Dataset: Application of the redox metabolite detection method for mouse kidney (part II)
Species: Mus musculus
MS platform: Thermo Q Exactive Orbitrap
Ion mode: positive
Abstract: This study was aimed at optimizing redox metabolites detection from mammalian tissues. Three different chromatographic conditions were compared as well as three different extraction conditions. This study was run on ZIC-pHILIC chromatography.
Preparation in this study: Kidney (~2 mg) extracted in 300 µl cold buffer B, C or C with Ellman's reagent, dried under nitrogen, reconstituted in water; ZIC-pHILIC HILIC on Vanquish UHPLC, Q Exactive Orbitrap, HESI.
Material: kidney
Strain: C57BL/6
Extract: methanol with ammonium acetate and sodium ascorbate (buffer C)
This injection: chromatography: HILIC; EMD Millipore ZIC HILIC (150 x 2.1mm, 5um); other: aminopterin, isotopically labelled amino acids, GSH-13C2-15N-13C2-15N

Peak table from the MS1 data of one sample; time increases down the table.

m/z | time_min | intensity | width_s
250.994 | 18.25 | 9.4e4 | 156
155.990 | 18.28 | 1.1e5 | 142
378.900 | 18.28 | 1.1e5 | 201
256.983 | 18.28 | 7.0e4 | 138
297.960 | 18.30 | 1.1e5 | 208
375.937 | 18.38 | 9.1e4 | 216
197.017 | 18.40 | 1.1e5 | 160
234.181 | 18.45 | 1.8e5 | 73
351.937 | 18.48 | 2.8e5 | 196
198.001 | 18.48 | 1.8e5 | 181
374.903 | 18.53 | 3.0e5 | 184
300.923 | 18.53 | 7.2e4 | 123
274.944 | 18.70 | 2.6e5 | 184
273.960 | 18.73 | 2.8e5 | 172
165.087 | 18.73 | 1.7e5 | 40
418.893 | 18.78 | 1.2e5 | 187
438.841 | 18.93 | 7.3e4 | 153
143.039 | 18.95 | 2.6e5 | 184
196.967 | 18.95 | 1.3e5 | 87
422.864 | 19.00 | 1.1e5 | 66
162.929 | 19.05 | 3.0e5 | 381
218.949 | 19.08 | 2.1e5 | 48
362.897 | 19.08 | 2.0e5 | 37
186.944 | 19.08 | 1.1e5 | 61
340.916 | 19.08 | 1.1e5 | 84
202.921 | 19.10 | 4.3e5 | 55
296.926 | 19.10 | 3.1e5 | 103
136.950 | 19.10 | 1.3e5 | 301
268.893 | 19.18 | 3.0e5 | 24
250.891 | 19.18 | 1.1e5 | 19
226.936 | 19.18 | 8.4e4 | 34
186.912 | 19.18 | 7.4e4 | 25
308.885 | 19.20 | 2.5e5 | 22
374.857 | 19.20 | 2.3e5 | 18
284.920 | 19.20 | 9.3e4 | 18
292.908 | 19.20 | 8.8e4 | 19
226.904 | 19.20 | 8.2e4 | 19
306.902 | 19.20 | 8.1e4 | 18
366.869 | 19.20 | 8.0e4 | 16
250.051 | 19.23 | 1.4e5 | 21
414.850 | 19.25 | 1.8e5 | 18
546.793 | 19.25 | 1.3e5 | 18
480.821 | 19.25 | 1.2e5 | 19
652.758 | 19.25 | 1.0e5 | 19
286.928 | 19.25 | 1.0e5 | 52
586.786 | 19.25 | 8.1e4 | 15
312.907 | 19.30 | 1.2e5 | 52
444.850 | 19.35 | 1.1e5 | 54
484.843 | 19.35 | 9.0e4 | 51
378.879 | 19.38 | 1.1e5 | 51
531.816 | 19.38 | 9.4e4 | 40
584.799 | 19.38 | 8.9e4 | 30
550.814 | 19.38 | 7.5e4 | 51
498.830 | 19.48 | 1.1e5 | 22
813.775 | 19.50 | 1.4e5 | 33
826.739 | 19.53 | 2.1e5 | 37
687.802 | 19.53 | 1.6e5 | 37
844.776 | 19.53 | 1.5e5 | 37
791.794 | 19.53 | 1.5e5 | 36
539.847 | 19.53 | 1.5e5 | 36
917.767 | 19.53 | 1.3e5 | 33
875.776 | 19.53 | 1.3e5 | 33
771.784 | 19.53 | 1.1e5 | 28
950.740 | 19.53 | 1.0e5 | 39
848.720 | 19.53 | 1.0e5 | 13
939.749 | 19.53 | 8.7e4 | 31
678.770 | 19.53 | 8.7e4 | 25
477.846 | 19.53 | 7.4e4 | 36
614.811 | 19.55 | 5.0e5 | 42
654.829 | 19.55 | 4.3e5 | 42
749.803 | 19.55 | 1.7e5 | 37
833.785 | 19.55 | 1.6e5 | 33
769.812 | 19.55 | 1.5e5 | 39
811.803 | 19.55 | 1.4e5 | 39
603.820 | 19.55 | 1.2e5 | 36
866.758 | 19.55 | 1.2e5 | 7
583.811 | 19.55 | 1.2e5 | 36
561.829 | 19.55 | 1.2e5 | 36
519.839 | 19.55 | 1.1e5 | 37
815.748 | 19.55 | 9.3e4 | 25
166.975 | 19.55 | 8.7e4 | 33
822.793 | 19.58 | 2.3e5 | 37
718.803 | 19.60 | 1.7e5 | 34
780.803 | 19.60 | 1.6e5 | 37
656.802 | 19.60 | 1.5e5 | 34
711.756 | 19.60 | 7.7e4 | 40
553.814 | 19.60 | 7.4e4 | 40
261.120 | 19.60 | 7.0e4 | 57
676.811 | 19.63 | 4.7e5 | 39
720.775 | 19.63 | 2.9e5 | 42
358.892 | 19.63 | 2.9e5 | 46
804.758 | 19.63 | 2.4e5 | 42
716.830 | 19.63 | 2.3e5 | 39
696.821 | 19.63 | 2.1e5 | 36
643.838 | 19.63 | 1.8e5 | 36
928.758 | 19.63 | 1.7e5 | 37
853.794 | 19.63 | 1.6e5 | 31
802.784 | 19.63 | 1.4e5 | 33
645.811 | 19.63 | 1.3e5 | 34
667.793 | 19.63 | 1.3e5 | 36
466.841 | 19.63 | 1.1e5 | 37
740.786 | 19.63 | 1.0e5 | 30
762.767 | 19.63 | 8.0e4 | 34
937.777 | 19.63 | 7.4e4 | 30
968.776 | 19.63 | 7.2e4 | 34
919.738 | 19.63 | 7.2e4 | 30
632.847 | 19.65 | 3.0e5 | 39
548.865 | 19.65 | 2.7e5 | 39
906.776 | 19.65 | 1.9e5 | 37
605.792 | 19.65 | 1.4e5 | 34
601.847 | 19.65 | 1.3e5 | 39
895.786 | 19.65 | 1.1e5 | 30
758.821 | 19.65 | 1.0e5 | 37
594.802 | 19.65 | 9.7e4 | 37
959.758 | 19.65 | 8.9e4 | 34
884.794 | 19.65 | 8.3e4 | 28
528.856 | 19.65 | 7.8e4 | 28
590.856 | 19.65 | 7.6e4 | 39
990.758 | 19.65 | 7.1e4 | 31
128.948 | 19.68 | 2.7e5 | 28
128.949 | 19.68 | 2.3e5 | 27
694.848 | 19.68 | 7.2e4 | 46
447.849 | 19.70 | 9.8e4 | 45
552.810 | 19.73 | 1.1e6 | 42
530.829 | 19.73 | 5.3e5 | 40
208.938 | 19.73 | 4.9e5 | 31
508.847 | 19.73 | 4.7e5 | 45
592.802 | 19.73 | 3.5e5 | 42
484.895 | 19.73 | 2.4e5 | 54
707.812 | 19.73 | 2.2e5 | 36
665.820 | 19.73 | 2.0e5 | 37
541.820 | 19.73 | 1.8e5 | 34
698.766 | 19.73 | 1.6e5 | 37
623.829 | 19.73 | 1.5e5 | 39
729.793 | 19.73 | 1.5e5 | 36
634.820 | 19.73 | 1.4e5 | 37
550.837 | 19.73 | 1.3e5 | 39
709.784 | 19.73 | 1.1e5 | 34
435.855 | 19.73 | 9.9e4 | 39
932.704 | 19.73 | 8.5e4 | 37
908.747 | 19.73 | 8.4e4 | 12
625.801 | 19.73 | 8.4e4 | 37
837.730 | 19.73 | 8.2e4 | 34
700.767 | 19.73 | 7.5e4 | 45
424.864 | 19.75 | 9.5e5 | 42
402.882 | 19.75 | 9.2e5 | 40
252.928 | 19.75 | 6.5e5 | 39
570.847 | 19.75 | 4.9e5 | 40
380.900 | 19.75 | 4.3e5 | 39
140.971 | 19.75 | 4.2e5 | 54
464.883 | 19.75 | 3.5e5 | 39
234.077 | 19.75 | 3.1e5 | 58
212.936 | 19.75 | 2.3e5 | 31
358.918 | 19.75 | 2.3e5 | 33
180.964 | 19.75 | 2.2e5 | 57
864.785 | 19.75 | 1.8e5 | 30
685.830 | 19.75 | 1.6e5 | 39
581.838 | 19.75 | 1.6e5 | 39
674.839 | 19.75 | 1.6e5 | 39
206.943 | 19.75 | 1.5e5 | 54
316.188 | 19.75 | 1.4e5 | 55
212.033 | 19.75 | 1.3e5 | 31
886.767 | 19.75 | 1.3e5 | 33
314.902 | 19.75 | 1.2e5 | 39
954.685 | 19.75 | 1.0e5 | 37
551.812 | 19.75 | 8.8e4 | 40
610.865 | 19.75 | 8.8e4 | 22
157.083 | 19.75 | 8.1e4 | 36
256.059 | 19.75 | 7.6e4 | 37
910.722 | 19.75 | 7.1e4 | 34
486.838 | 19.78 | 9.6e5 | 43
636.793 | 19.78 | 5.2e5 | 43
486.864 | 19.78 | 5.0e5 | 40
592.828 | 19.78 | 4.9e5 | 40
658.774 | 19.78 | 4.8e5 | 42
526.883 | 19.78 | 4.1e5 | 40
698.793 | 19.78 | 3.5e5 | 42
738.812 | 19.78 | 3.4e5 | 37
782.775 | 19.78 | 2.3e5 | 40
800.812 | 19.78 | 1.3e5 | 36
398.885 | 19.78 | 1.1e5 | 46
499.828 | 19.78 | 1.1e5 | 36
897.759 | 19.78 | 9.2e4 | 34
751.775 | 19.78 | 8.7e4 | 28
764.738 | 19.80 | 2.0e5 | 40
760.794 | 19.80 | 2.0e5 | 37
727.821 | 19.80 | 1.9e5 | 34
612.838 | 19.80 | 1.7e5 | 39
742.757 | 19.80 | 1.6e5 | 42
855.767 | 19.80 | 1.4e5 | 28
625.787 | 19.80 | 1.2e5 | 27
128.947 | 19.80 | 1.1e5 | 24
824.767 | 19.80 | 1.0e5 | 30
948.768 | 19.80 | 9.3e4 | 33
793.766 | 19.80 | 8.2e4 | 37
835.757 | 19.80 | 8.1e4 | 33
128.959 | 19.85 | 1.7e5 | 15
662.815 | 19.95 | 7.3e4 | 7
704.806 | 19.95 | 7.1e4 | 9
714.766 | 19.98 | 9.1e4 | 10
568.785 | 20.00 | 2.5e5 | 9
502.812 | 20.00 | 2.2e5 | 9
524.820 | 20.00 | 1.3e5 | 9
542.857 | 20.00 | 1.3e5 | 10
674.748 | 20.00 | 1.3e5 | 10
608.801 | 20.00 | 1.3e5 | 9
630.785 | 20.00 | 1.3e5 | 10
692.785 | 20.00 | 1.1e5 | 9
652.766 | 20.00 | 1.1e5 | 10
670.803 | 20.00 | 9.8e4 | 10
608.776 | 20.00 | 8.9e4 | 10
84.911 | 20.00 | 8.9e4 | 46
586.821 | 20.00 | 8.2e4 | 9
736.749 | 20.00 | 7.2e4 | 10
290.884 | 20.03 | 1.0e6 | 12
356.856 | 20.03 | 7.0e5 | 12
396.848 | 20.03 | 5.7e5 | 10
462.820 | 20.03 | 4.5e5 | 10
418.856 | 20.03 | 1.9e5 | 10
440.839 | 20.03 | 1.6e5 | 10
546.804 | 20.03 | 1.1e5 | 7
252.889 | 20.03 | 1.1e5 | 10
396.874 | 20.03 | 9.8e4 | 10
480.857 | 20.03 | 8.8e4 | 12
648.821 | 20.03 | 7.7e4 | 9
292.882 | 20.03 | 7.6e4 | 10
224.912 | 20.03 | 7.4e4 | 15
184.920 | 20.05 | 9.7e5 | 13
334.874 | 20.05 | 3.6e5 | 12
312.892 | 20.05 | 1.8e5 | 10
584.758 | 20.05 | 1.4e5 | 9
268.902 | 20.05 | 1.2e5 | 12
502.838 | 20.05 | 9.6e4 | 12
624.776 | 20.05 | 9.6e4 | 7
646.759 | 20.05 | 8.7e4 | 9
602.794 | 20.05 | 8.4e4 | 9
690.722 | 20.05 | 7.5e4 | 7
668.741 | 20.05 | 7.5e4 | 9
186.918 | 20.05 | 7.1e4 | 15
372.830 | 20.08 | 4.5e5 | 10
412.822 | 20.08 | 3.2e5 | 10
478.794 | 20.08 | 2.9e5 | 9
456.813 | 20.08 | 1.3e5 | 9
518.787 | 20.08 | 1.2e5 | 9
434.830 | 20.08 | 1.2e5 | 9
558.831 | 20.08 | 1.1e5 | 10
600.733 | 20.08 | 9.9e4 | 7
534.762 | 20.08 | 8.3e4 | 7
540.794 | 20.08 | 8.0e4 | 7
496.831 | 20.08 | 7.9e4 | 7
374.827 | 20.08 | 7.2e4 | 9
518.812 | 20.08 | 7.0e4 | 7
306.858 | 20.10 | 6.3e5 | 9
350.848 | 20.10 | 2.4e5 | 10
494.768 | 20.10 | 2.1e5 | 9
308.856 | 20.10 | 8.2e4 | 9
578.752 | 20.10 | 7.2e4 | 9
266.865 | 20.13 | 1.1e6 | 12
428.796 | 20.13 | 2.4e5 | 9
328.866 | 20.13 | 1.2e5 | 12
472.787 | 20.13 | 1.0e5 | 9
450.804 | 20.13 | 8.5e4 | 9
512.805 | 20.13 | 8.3e4 | 9
616.708 | 20.13 | 7.5e4 | 7
200.894 | 20.15 | 8.5e5 | 13
78.956 | 20.15 | 6.7e5 | 27
322.832 | 20.15 | 5.4e5 | 10
388.803 | 20.15 | 3.0e5 | 10
366.822 | 20.15 | 2.3e5 | 10
510.742 | 20.15 | 1.9e5 | 7
526.716 | 20.15 | 1.6e5 | 9
268.863 | 20.15 | 1.4e5 | 12
444.771 | 20.15 | 1.4e5 | 10
202.892 | 20.15 | 1.4e5 | 13
466.778 | 20.15 | 1.2e5 | 10
574.805 | 20.15 | 1.1e5 | 10
324.830 | 20.15 | 1.0e5 | 10
488.760 | 20.15 | 1.0e5 | 12
156.945 | 20.15 | 9.9e4 | 19
428.822 | 20.15 | 8.6e4 | 10
632.681 | 20.15 | 8.5e4 | 7
550.760 | 20.15 | 8.4e4 | 6
612.761 | 20.15 | 7.7e4 | 9
610.699 | 20.15 | 7.0e4 | 10
282.839 | 20.18 | 9.4e5 | 13
404.778 | 20.18 | 2.3e5 | 12
284.837 | 20.18 | 2.0e5 | 15
344.840 | 20.18 | 1.6e5 | 13
590.779 | 20.18 | 1.1e5 | 12
528.779 | 20.18 | 9.5e4 | 9
650.717 | 20.18 | 7.4e4 | 9
542.690 | 20.20 | 1.2e5 | 12
628.734 | 20.20 | 9.8e4 | 10
504.735 | 20.20 | 9.5e4 | 10
338.806 | 20.23 | 3.5e5 | 15
382.796 | 20.23 | 2.9e5 | 13
420.752 | 20.23 | 2.1e5 | 16
444.796 | 20.23 | 1.3e5 | 13
460.745 | 20.23 | 1.1e5 | 10
340.804 | 20.23 | 9.3e4 | 16
422.749 | 20.23 | 7.9e4 | 15
766.647 | 20.23 | 7.4e4 | 9
384.793 | 20.23 | 7.2e4 | 15
728.691 | 20.23 | 7.0e4 | 7
544.753 | 20.25 | 1.3e5 | 13
606.753 | 20.25 | 1.3e5 | 16
482.752 | 20.25 | 1.3e5 | 12
520.709 | 20.25 | 1.2e5 | 15
238.891 | 20.25 | 8.0e4 | 25
744.665 | 20.25 | 8.0e4 | 15
620.664 | 20.25 | 7.3e4 | 18
646.707 | 20.25 | 7.0e4 | 9
644.709 | 20.27 | 1.3e5 | 15
582.708 | 20.27 | 1.1e5 | 12
562.725 | 20.27 | 8.5e4 | 46
598.682 | 20.32 | 1.4e5 | 43
624.725 | 20.32 | 1.1e5 | 45
660.682 | 20.35 | 2.4e5 | 42
622.727 | 20.35 | 2.3e5 | 46
760.639 | 20.35 | 1.3e5 | 43
536.683 | 20.40 | 1.5e5 | 42
662.681 | 20.45 | 1.1e5 | 43
278.829 | 20.47 | 2.7e5 | 37
578.698 | 20.47 | 1.7e5 | 33
698.638 | 20.47 | 1.2e5 | 42
762.638 | 20.47 | 9.4e4 | 40
418.756 | 20.47 | 9.0e4 | 40
898.552 | 20.47 | 8.4e4 | 36
780.614 | 20.47 | 7.3e4 | 33
577.700 | 20.47 | 7.2e4 | 25
798.595 | 20.50 | 1.3e5 | 40
778.612 | 20.50 | 1.2e5 | 28
176.869 | 20.50 | 1.1e5 | 12
176.867 | 20.50 | 9.8e4 | 36
680.656 | 20.50 | 9.7e4 | 36
440.786 | 20.50 | 8.9e4 | 36
688.646 | 20.50 | 8.8e4 | 33
677.656 | 20.50 | 7.8e4 | 28
679.659 | 20.50 | 7.0e4 | 36
669.668 | 20.52 | 7.2e4 | 31
180.871 | 20.57 | 2.2e5 | 33
340.829 | 20.57 | 1.1e5 | 34
814.569 | 20.57 | 1.1e5 | 28
738.656 | 20.57 | 7.1e4 | 31
232.841 | 20.60 | 1.0e6 | 36
376.788 | 20.60 | 7.9e5 | 37
414.744 | 20.60 | 5.1e5 | 34
370.754 | 20.60 | 4.9e5 | 34
476.744 | 20.60 | 4.2e5 | 34
338.832 | 20.60 | 4.0e5 | 36
576.700 | 20.60 | 3.1e5 | 33
234.840 | 20.60 | 3.0e5 | 34
438.788 | 20.60 | 2.3e5 | 34
416.742 | 20.60 | 2.2e5 | 34
640.699 | 20.60 | 2.2e5 | 31
614.656 | 20.60 | 2.1e5 | 30
678.655 | 20.60 | 2.0e5 | 33
452.699 | 20.60 | 1.8e5 | 31
714.612 | 20.60 | 1.6e5 | 27
538.745 | 20.60 | 1.5e5 | 36
552.656 | 20.60 | 1.4e5 | 30
554.654 | 20.60 | 1.1e5 | 25
318.783 | 20.60 | 9.8e4 | 33
590.611 | 20.60 | 9.6e4 | 25
652.611 | 20.60 | 9.4e4 | 28
836.551 | 20.60 | 8.8e4 | 37
646.655 | 20.60 | 8.5e4 | 21
752.568 | 20.60 | 8.3e4 | 30
738.624 | 20.60 | 7.5e4 | 22
854.524 | 20.60 | 7.1e4 | 28
852.524 | 20.60 | 7.0e4 | 24
276.831 | 20.62 | 9.3e5 | 36
96.928 | 20.62 | 5.6e5 | 36
138.919 | 20.62 | 4.2e5 | 37
638.700 | 20.62 | 3.8e5 | 33
676.656 | 20.62 | 3.3e5 | 30
378.785 | 20.62 | 2.9e5 | 36
514.700 | 20.62 | 2.6e5 | 33
478.742 | 20.62 | 1.9e5 | 33
776.613 | 20.62 | 1.8e5 | 27
574.638 | 20.62 | 1.1e5 | 43
454.697 | 20.62 | 9.6e4 | 31
816.567 | 20.62 | 9.6e4 | 30
595.678 | 20.62 | 7.7e4 | 16
140.917 | 20.62 | 7.5e4 | 36
876.570 | 20.62 | 7.3e4 | 28
607.668 | 20.62 | 7.2e4 | 16
878.569 | 20.62 | 7.1e4 | 27
596.677 | 20.62 | 7.0e4 | 25
372.752 | 20.65 | 2.0e5 | 30
654.610 | 20.65 | 7.8e4 | 22
914.526 | 20.67 | 7.2e4 | 28
636.638 | 20.77 | 1.0e5 | 40
